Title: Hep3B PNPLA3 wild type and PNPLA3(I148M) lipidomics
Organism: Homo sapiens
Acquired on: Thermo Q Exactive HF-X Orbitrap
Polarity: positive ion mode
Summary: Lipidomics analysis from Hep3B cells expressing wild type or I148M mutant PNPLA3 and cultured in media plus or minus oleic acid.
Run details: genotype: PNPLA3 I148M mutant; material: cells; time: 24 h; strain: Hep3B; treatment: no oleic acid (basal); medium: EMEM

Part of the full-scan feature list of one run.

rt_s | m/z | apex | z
982 | 815.694 | 2.5e7 | 1
987 | 640.587 | 2.0e7 | 1
987 | 645.543 | 1.8e7 | 1
989 | 1136.803 | 2.9e7 | 1
989 | 666.603 | 1.4e7 | 1
989 | 671.558 | 1.0e7 | 1
991 | 827.700 | 9.8e6 | 1
992 | 614.572 | 1.6e7 | 1
992 | 619.527 | 1.4e7 | 1
992 | 634.613 | 1.0e7 | 1
992 | 341.305 | 9.9e6 | 1
992 | 798.682 | 9.4e6 | 1
992 | 1216.065 | 8.4e6 | 1
1002 | 648.629 | 9.9e7 | 1
1002 | 630.618 | 7.9e7 | 1
1002 | 670.611 | 4.3e7 | 1
1002 | 692.666 | 1.1e7 | 1
1006 | 967.880 | 1.4e7 | 1
1009 | 801.685 | 4.1e7 | 1
1012 | 606.618 | 9.5e6 | 1
1013 | 622.613 | 2.7e7 | 1
1013 | 604.603 | 2.3e7 | 1
1014 | 644.595 | 1.8e7 | 1
1023 | 876.646 | 1.1e7 | 1
1025 | 812.697 | 6.3e7 | 1
1025 | 794.686 | 1.7e7 | 1
1025 | 834.679 | 1.4e7 | 1
1026 | 841.716 | 3.0e7 | 1
1027 | 648.629 | 7.0e7 | 1
1027 | 630.618 | 5.7e7 | 1
1027 | 692.666 | 1.0e7 | 1
1028 | 670.610 | 3.5e7 | 1
1037 | 844.679 | 1.2e7 | 1
1038 | 852.646 | 1.8e7 | 1
1038 | 870.694 | 1.1e7 | 1
1040 | 967.880 | 3.0e7 | 1
1041 | 815.700 | 1.9e8 | 1
1041 | 837.681 | 1.5e7 | 1
1041 | 802.632 | 1.0e7 | 1
1046 | 658.611 | 1.1e7 | 1
1047 | 636.629 | 1.4e7 | 1
1047 | 618.618 | 1.2e7 | 1
1049 | 1266.131 | 1.2e7 | 1
1061 | 676.660 | 1.4e7 | 1
1061 | 698.643 | 1.1e7 | 1
1061 | 658.650 | 1.0e7 | 1
1074 | 650.645 | 1.3e8 | 1
1074 | 632.634 | 9.6e7 | 1
1074 | 672.627 | 3.8e7 | 1
1074 | 694.682 | 1.0e7 | 1
1076 | 840.729 | 1.0e7 | 1
1085 | 830.664 | 1.1e7 | 1
1090 | 812.655 | 1.6e7 | 1
1098 | 1414.975 | 1.3e7 | 1
1101 | 738.661 | 1.3e7 | 1
1104 | 1440.990 | 1.0e7 | 1
1111 | 882.733 | 5.1e7 | 1
1113 | 790.692 | 1.5e7 | 1
1115 | 764.676 | 2.0e7 | 1
1118 | 1390.975 | 1.3e7 | 1
1121 | 678.676 | 1.8e7 | 1
1121 | 660.665 | 1.3e7 | 1
1123 | 1416.990 | 3.4e7 | 1
1124 | 866.723 | 3.2e7 | 1
1125 | 840.707 | 2.4e7 | 1
1127 | 892.739 | 2.2e7 | 1
1128 | 383.331 | 8.6e6 | 1
1129 | 1443.006 | 3.5e7 | 1
1134 | 1469.021 | 1.5e7 | 1
1139 | 842.723 | 2.4e7 | 1
1139 | 816.707 | 2.4e7 | 1
1143 | 797.662 | 1.9e7 | 1
1144 | 792.707 | 2.3e8 | 1
1144 | 521.456 | 1.7e7 | 1
1145 | 766.692 | 2.2e8 | 1
1145 | 495.441 | 1.0e7 | 1
1145 | 740.676 | 7.6e7 | 1
1145 | 771.647 | 1.6e7 | 1
1145 | 547.472 | 8.8e6 | 1
1146 | 818.723 | 1.3e8 | 1
1146 | 1419.005 | 2.5e7 | 1
1146 | 968.770 | 1.5e7 | 1
1146 | 918.754 | 8.4e6 | -
1149 | 823.678 | 9.8e6 | 1
1151 | 1445.021 | 4.8e7 | 1
1151 | 895.756 | 3.1e7 | 1
1152 | 868.738 | 7.0e7 | 1
1152 | 842.723 | 3.8e7 | 1
1155 | 1471.036 | 2.9e7 | 1
1157 | 880.717 | 1.5e8 | 1
1157 | 863.691 | 5.4e7 | 1
1157 | 970.785 | 1.9e7 | 1
1157 | 907.727 | 1.7e7 | 1
1157 | 885.673 | 1.0e7 | 1
1159 | 944.770 | 2.7e7 | 1
1161 | 845.741 | 5.1e7 | -
1162 | 925.725 | 8.5e6 | 1
1163 | 920.770 | 1.5e8 | 1
1163 | 806.723 | 7.0e7 | 1
1164 | 894.754 | 3.0e8 | 1
1164 | 868.738 | 1.6e8 | 1
1164 | 780.707 | 7.2e7 | 1
1164 | 832.738 | 4.6e7 | 1
1164 | 701.619 | 4.0e7 | -
1164 | 899.709 | 1.5e7 | 1
1165 | 754.692 | 1.3e7 | 1
1165 | 873.693 | 1.0e7 | 1
1168 | 946.785 | 4.5e7 | 1
1170 | 858.754 | 1.8e7 | 1
1170 | 882.755 | 1.2e7 | 1
1173 | 1421.021 | 1.0e7 | 1
1174 | 1447.036 | 1.9e7 | 1
1174 | 972.801 | 1.3e7 | 1
1175 | 901.724 | 1.1e7 | 1
1175 | 896.770 | 1.9e8 | 1
1175 | 1473.052 | 1.3e7 | 1
1175 | 875.709 | 1.2e7 | 1
1176 | 870.754 | 2.0e8 | 1
1176 | 844.738 | 9.7e7 | 1
1176 | 924.790 | 2.4e7 | 1
1179 | 825.694 | 1.8e7 | 1
1180 | 846.754 | 6.5e8 | 1
1180 | 1649.459 | 2.2e7 | 1
1180 | 934.785 | 1.1e7 | 1
1181 | 820.738 | 1.1e9 | 1
1181 | 575.503 | 4.4e7 | 1
1181 | 1623.443 | 3.9e7 | 1
1182 | 794.723 | 1.1e9 | 1
1182 | 549.487 | 7.0e7 | 1
1182 | 1597.428 | 4.9e7 | 1
1182 | 521.456 | 4.9e7 | 1
1182 | 908.769 | 1.7e7 | 1
1183 | 523.472 | 4.3e7 | 1
1183 | 1571.413 | 4.0e7 | 1
1183 | 495.440 | 4.0e7 | 1
1183 | 547.472 | 2.7e7 | 1
1183 | 577.519 | 2.0e7 | 1
1183 | 799.678 | 1.5e7 | 1
1183 | 850.748 | 1.0e7 | 1
1183 | 768.707 | 3.2e8 | 1
1183 | 1545.397 | 1.7e7 | 1
1186 | 872.770 | 2.8e8 | -
1186 | 922.785 | 1.2e8 | 1
1187 | 1675.473 | 8.3e6 | 1
1188 | 896.769 | 2.1e8 | 1
1189 | 1024.832 | 1.1e7 | 1
1190 | 870.754 | 1.1e8 | 1
1190 | 998.817 | 2.7e7 | 1
1190 | 851.709 | 1.5e7 | 1
1192 | 910.785 | 3.2e7 | 1
1193 | 873.773 | 1.8e8 | -
1193 | 884.770 | 3.4e7 | 1
1193 | 782.723 | 2.4e7 | 1
1193 | 877.725 | 1.2e7 | 1
1195 | 972.801 | 1.4e7 | 1
1196 | 948.801 | 2.3e8 | 1
1197 | 860.770 | 2.2e8 | 1
1198 | 922.785 | 6.3e8 | 1
1198 | 834.754 | 3.7e8 | 1
1198 | 927.741 | 1.2e7 | 1
1198 | 563.503 | 1.1e7 | 1
1198 | 839.710 | 1.1e7 | 1
1198 | 535.472 | 8.9e6 | 1
1199 | 808.738 | 2.7e8 | 1
1200 | 896.770 | 4.0e8 | 1
1200 | 782.723 | 6.0e7 | 1
1200 | 1000.832 | 2.1e7 | 1
1200 | 813.693 | 8.4e6 | 1
1201 | 901.725 | 1.1e7 | 1
1202 | 974.816 | 2.5e7 | 1
1203 | 886.785 | 6.5e7 | 1
1203 | 936.801 | 1.5e7 | 1
1205 | 950.816 | 2.2e8 | 1
1205 | 955.771 | 8.9e6 | 1
1206 | 929.756 | 2.1e7 | 1
1207 | 924.801 | 5.6e8 | 1
1208 | 912.801 | 2.2e7 | 1
1208 | 903.741 | 2.0e7 | 1
1208 | 686.627 | 8.6e6 | -
1209 | 898.786 | 6.6e8 | 1
1209 | 976.832 | 4.0e7 | 1
1209 | 796.739 | 1.6e7 | -
1210 | 872.770 | 1.7e8 | 1
1210 | 1755.537 | 1.5e7 | 1
1210 | 1729.522 | 1.2e7 | 1
1211 | 874.785 | 1.3e9 | 1
1211 | 1731.536 | 4.0e7 | 1
1211 | 879.741 | 1.5e7 | 1
1212 | 603.534 | 3.8e7 | 1
1212 | 1686.556 | 1.8e7 | 1
1213 | 829.798 | 2.8e8 | 1
1213 | 1705.522 | 7.4e7 | 1
1213 | 1660.537 | 3.6e7 | 1
1213 | 570.547 | 2.0e7 | 1
1213 | 828.791 | 1.9e7 | -
1214 | 848.770 | 2.2e9 | 1
1214 | 1679.506 | 1.1e8 | 1
1214 | 575.503 | 7.2e7 | 1
1214 | 1634.522 | 1.8e7 | 1
1214 | 854.727 | 1.1e7 | 1
